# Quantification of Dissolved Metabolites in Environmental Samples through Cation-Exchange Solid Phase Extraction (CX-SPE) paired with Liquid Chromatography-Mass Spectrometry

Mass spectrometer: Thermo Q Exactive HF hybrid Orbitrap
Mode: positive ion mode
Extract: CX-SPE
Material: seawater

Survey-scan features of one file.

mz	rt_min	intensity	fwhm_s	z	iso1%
131.082	10.49	6.2e5	3	-	-
99.056	10.49	6.0e5	4	-	-
125.071	10.49	5.6e5	4	1	12
126.066	10.49	5.6e5	4	-	-
125.108	10.49	5.5e5	3	-	-
128.082	10.49	5.4e5	3	-	-
149.082	10.49	5.3e5	3	-	-
167.093	10.49	5.1e5	3	-	-
89.072	10.49	5.1e5	4	-	-
178.109	10.49	5.0e5	3	-	-
143.118	10.49	4.7e5	3	-	-
84.056	10.49	4.6e5	4	-	-
164.093	10.49	4.5e5	3	-	-
170.129	10.49	4.5e5	3	-	-
179.093	10.49	4.3e5	3	-	-
139.087	10.49	4.2e5	3	-	-
166.098	10.49	4.1e5	3	-	-
182.129	10.49	4.0e5	3	-	-
190.109	10.49	4.0e5	3	-	-
170.093	10.49	3.9e5	3	-	-
195.124	10.49	3.9e5	3	-	-
70.066	10.49	3.9e5	3	-	-
96.045	10.49	3.7e5	3	-	-
155.118	10.49	3.7e5	3	-	-
184.108	10.49	3.6e5	4	-	-
175.098	10.49	3.6e5	4	-	-
100.051	10.49	3.5e5	3	-	-
236.150	10.49	3.4e5	3	-	-
86.061	10.49	3.4e5	5	-	-
148.087	10.49	3.4e5	3	-	-
152.082	10.49	3.2e5	4	-	-
138.066	10.49	3.1e5	3	-	-
202.109	10.49	3.0e5	3	-	-
207.124	10.49	2.9e5	3	-	-
220.119	10.49	2.9e5	4	-	-
157.097	10.49	2.8e5	3	-	-
123.092	10.49	2.6e5	3	-	-
153.077	10.49	2.5e5	3	-	-
222.135	10.49	2.5e5	4	-	-
204.125	10.49	2.5e5	3	-	-
206.104	10.49	2.4e5	3	-	-
198.124	10.49	2.4e5	3	-	-
159.113	10.49	2.3e5	3	-	-
176.093	10.49	2.2e5	4	-	-
153.102	10.49	2.2e5	4	-	-
226.122	10.49	2.1e5	5	-	-
187.108	10.49	2.1e5	4	-	-
108.056	10.49	2.1e5	4	-	-
234.135	10.49	2.1e5	4	-	-
160.108	10.49	2.0e5	3	-	-
89.035	10.49	2.0e5	4	-	-
164.118	10.49	2.0e5	4	-	-
143.081	10.49	2.0e5	4	-	-
232.120	10.49	1.9e5	4	-	-
189.114	10.49	1.8e5	3	-	-
134.071	10.49	1.7e5	4	-	-
168.069	10.49	1.7e5	5	-	-
137.107	10.49	1.7e5	3	-	-
96.056	10.49	1.7e5	4	-	-
162.103	10.49	1.7e5	4	-	-
212.033	10.49	1.7e5	207	-	-
188.093	10.49	1.6e5	4	-	-
155.082	10.49	1.5e5	4	-	-
123.056	10.49	1.5e5	3	-	-
233.115	10.49	1.5e5	3	-	-
139.123	10.49	1.5e5	4	-	-
195.088	10.49	1.5e5	4	-	-
218.104	10.49	1.4e5	5	-	-
157.134	10.49	1.4e5	3	-	-
137.071	10.49	1.4e5	3	-	-
229.120	10.49	1.4e5	4	-	-
239.150	10.49	1.3e5	3	-	-
107.061	10.49	1.3e5	4	-	-
94.066	10.49	1.3e5	5	-	-
194.129	10.49	1.3e5	4	-	-
218.140	10.49	1.3e5	5	-	-
230.140	10.49	1.2e5	5	-	-
121.076	10.49	1.2e5	3	-	-
273.146	10.49	1.1e5	7	-	-
102.067	10.51	1.3e6	4	-	-
75.056	10.51	4.9e5	10	-	-
117.066	10.51	4.8e5	4	-	-
114.067	10.51	3.6e5	4	-	-
156.077	10.51	3.6e5	24	1	5
158.093	10.51	2.6e5	4	-	-
71.061	10.51	2.5e5	4	-	-
146.092	10.51	2.1e5	4	-	-
88.076	10.51	2.0e5	168	-	-
144.077	10.51	1.8e5	4	-	-
69.045	10.51	1.2e5	5	-	-
110.072	10.60	2.4e5	14	-	-
111.069	10.64	1.7e5	26	-	-
157.074	10.65	4.3e5	23	-	-
60.058	10.72	4.5e5	7	-	-
214.100	10.75	1.3e5	16	-	-
75.056	10.78	2.3e5	4	-	-
93.074	10.86	1.9e6	12	1	3
90.056	10.86	3.6e5	12	-	-
75.056	10.91	2.1e5	9	-	-
147.077	10.91	1.2e5	13	-	-
179.074	11.08	2.2e5	11	1	8
132.077	11.26	5.2e5	10	1	5
106.050	11.29	2.8e5	28	1	5
353.056	11.41	1.5e6	20	1	11
375.038	11.41	3.1e5	20	1	13
397.020	11.41	1.3e5	21	1	12
146.093	11.62	1.1e6	10	1	5
90.056	11.75	2.2e5	12	-	-
148.061	11.82	1.6e5	16	-	-
76.040	11.82	1.3e5	18	-	-
132.077	11.83	1.4e5	10	-	-
130.159	11.88	2.0e5	216	1	10
278.903	12.16	1.2e5	72	-	-
118.062	12.22	1.2e5	10	-	-
87.092	12.26	4.8e5	4	-	-
60.058	12.65	4.9e5	133	-	-
372.191	12.66	9.9e5	11	-	-
377.146	12.68	1.4e6	12	-	-
399.128	12.68	1.9e5	11	-	-
376.143	12.68	1.7e5	12	-	-
371.187	12.68	1.4e5	11	-	-
88.076	12.71	1.5e5	318	-	-
189.005	12.74	3.5e5	13	-	-
173.031	12.74	2.5e5	12	-	-
167.023	12.74	1.9e5	11	-	-
216.995	12.76	1.2e5	13	-	-
228.998	12.79	1.2e5	14	-	-
87.092	13.11	3.0e5	4	-	-
179.035	13.11	2.0e5	257	-	-
144.928	13.50	2.4e5	112	-	-
168.946	13.50	2.0e5	111	-	-
128.954	13.65	2.4e6	115	-	-
60.058	13.66	4.6e5	13	-	-
60.058	13.75	4.4e5	8	-	-
234.918	13.78	2.8e5	87	-	-
274.911	13.78	1.4e5	86	-	-
87.092	13.91	2.5e5	8	-	-
87.092	14.12	2.2e5	7	-	-
308.940	14.30	1.4e5	17	-	-
319.107	14.34	6.0e5	15	1	12
246.965	14.34	5.6e5	15	1	8
268.947	14.34	2.4e5	16	1	8
287.992	14.34	2.2e5	16	1	11
470.941	14.34	1.5e5	9	1	18
60.058	14.35	5.3e5	45	-	-
156.949	14.63	1.5e5	14	-	-
204.913	14.68	2.2e5	18	-	-
354.027	14.81	1.5e5	45	1	10
142.939	14.83	8.4e5	33	-	-
382.838	14.83	3.7e5	19	-	-
117.114	14.83	2.7e5	608	1	6
502.787	14.83	1.4e5	17	-	-
220.916	14.83	1.3e5	23	-	-
271.152	14.84	2.1e5	20	-	-
60.065	14.87	1.8e6	856	-	-
215.081	14.87	1.2e6	10	-	-
60.058	14.87	5.8e5	17	-	-
137.983	14.89	2.0e5	16	-	-
183.965	14.89	1.3e5	25	-	-
270.148	14.91	2.0e6	20	-	-
262.888	14.92	8.4e5	21	-	-
257.933	14.92	1.3e5	16	-	-
60.058	14.99	5.3e5	20	-	-
87.092	14.99	3.3e5	4	-	-
404.820	15.00	1.3e5	25	-	-
272.144	15.00	1.2e5	22	-	-
284.870	15.04	2.5e5	36	-	-
306.852	15.05	1.6e5	26	-	-
164.921	15.07	8.9e5	94	-	-
204.913	15.17	2.6e5	392	-	-
74.061	15.24	1.3e5	244	-	-
87.092	15.30	3.0e5	4	-	-
60.058	15.33	4.4e5	5	-	-
60.058	15.71	4.8e5	10	-	-
60.058	15.78	5.0e5	4	-	-
87.092	15.78	2.2e5	4	-	-
60.058	15.87	4.7e5	4	-	-
87.092	15.98	2.5e5	4	-	-
60.058	16.23	5.5e5	25	-	-
60.058	16.46	5.5e5	8	-	-
60.058	16.71	5.8e5	143	1	8
87.092	16.74	1.3e5	5	-	-
87.092	17.27	6.7e5	4	-	-
156.991	17.27	1.5e5	4	-	-
87.092	18.89	1.2e6	4	-	-
73.077	18.89	9.2e5	4	1	4
179.035	18.89	2.9e5	240	-	-
111.092	18.89	2.0e5	4	-	-
85.077	18.89	1.9e5	4	-	-
156.991	18.89	1.6e5	4	-	-
181.034	18.89	1.2e5	250	-	-
60.058	19.38	5.0e5	34	-	-
60.058	20.12	5.2e5	53	-	-
60.058	20.39	5.0e5	27	-	-
60.058	20.93	5.1e5	44	-	-
62.983	20.93	3.7e5	388	-	-
234.918	21.01	3.8e5	239	-	-
139.018	21.03	3.0e5	385	-	-
168.946	21.18	2.9e5	276	-	-
202.922	21.34	1.2e5	198	-	-
